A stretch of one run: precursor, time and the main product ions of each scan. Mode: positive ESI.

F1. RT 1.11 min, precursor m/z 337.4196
205.0587	100
267.0308	76
189.0077	73
249.0338	37
231.0631	26
143.0734	25
268.0363	17
206.1357	15
221.0853	15
190.0652	6
115.1200	5
232.0503	5
249.9625	3
203.0731	3
303.3701	3
144.1102	3
211.9997	2
222.1060	2

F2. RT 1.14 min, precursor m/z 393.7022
268.1316	100
269.1472	31
376.3020	28
267.0858	26
335.1808	21
375.2825	12
377.2217	12
311.2288	9
310.3045	9
251.0357	8
199.1461	8
210.9843	8
270.1677	7
211.2053	7
224.1376	7
291.1202	7
265.2341	6
213.0906	6

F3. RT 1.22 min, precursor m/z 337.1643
205.0834	100
267.0840	80
189.0312	60
249.0285	33
143.0533	27
231.0255	25
206.0809	18
268.0521	14
189.9818	9
220.9724	9
319.1031	6
144.0980	5
232.1000	5
250.0207	4
221.2325	3
115.1479	3
203.0967	3
299.9108	3

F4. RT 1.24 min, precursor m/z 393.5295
268.1429	100
269.1779	50
335.2586	28
376.2690	23
211.1253	16
251.1817	15
267.1026	14
309.1798	10
375.2294	9
283.1981	9
265.1429	9
198.9947	8
373.9073	8
245.0033	8
235.1464	8
291.1900	7
375.7813	7
165.0780	6

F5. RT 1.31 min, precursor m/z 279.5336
180.0490	100
218.9987	15
153.1253	12
263.1228	8
149.0277	7
252.1702	7
257.2023	7
230.1770	7
205.0909	7
182.0860	6
261.0454	5
124.0938	5
163.1229	4
150.0416	4
247.1781	4
187.0997	4
259.9326	4
220.1134	4

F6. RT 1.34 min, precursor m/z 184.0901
142.0807	100
128.0866	28
165.0430	16
124.0398	7
143.0259	7
166.1178	5
125.0567	4
167.1180	4
140.1150	3
164.0845	3
138.0846	2

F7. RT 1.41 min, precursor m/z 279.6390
180.0618	100
182.0058	20
153.0445	14
219.0484	12
248.9902	9
137.0942	6
149.1780	5
219.9793	5
237.2094	5
215.1776	5
105.0917	4
201.0251	4
251.9593	4
243.1785	4
181.1898	4
260.0014	4
194.8035	4
245.1737	4

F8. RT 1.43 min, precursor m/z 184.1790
142.0880	100
128.0614	26
124.0969	13
165.0262	11
166.0871	4
159.9467	2
143.9197	2

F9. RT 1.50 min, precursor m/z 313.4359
109.1407	100
257.2584	50
278.1682	26
123.1198	26
159.0466	24
253.9415	23
227.8201	22
293.8987	18
248.9208	16
205.0007	16
280.3340	15
173.1468	15
287.1185	15
228.0056	15
207.0231	15
269.1147	14
228.2488	13
239.0300	12

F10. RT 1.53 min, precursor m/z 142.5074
123.1388	100
125.1779	59
113.4895	34

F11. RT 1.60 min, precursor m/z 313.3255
109.1313	100
257.2986	93
267.9286	80
294.0526	79
297.0425	68
255.1887	63
253.9608	56
293.2502	56
258.1676	55
291.7094	54
120.0731	54
103.0919	54
137.1083	50
253.2481	50
238.9607	46
279.0891	46
257.1197	44
282.1483	42

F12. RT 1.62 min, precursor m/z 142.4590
134.0218	100
124.0860	76
114.1152	69
113.1204	61
122.9892	42

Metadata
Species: Fungi
Instrument: amaZon X
Preparation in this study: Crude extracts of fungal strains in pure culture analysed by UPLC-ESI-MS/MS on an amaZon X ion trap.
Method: UPLC-ESI-MS/MS, amaZon X
Material: crude extract of pure fungal culture
Setting: root endosphere isolate
Project: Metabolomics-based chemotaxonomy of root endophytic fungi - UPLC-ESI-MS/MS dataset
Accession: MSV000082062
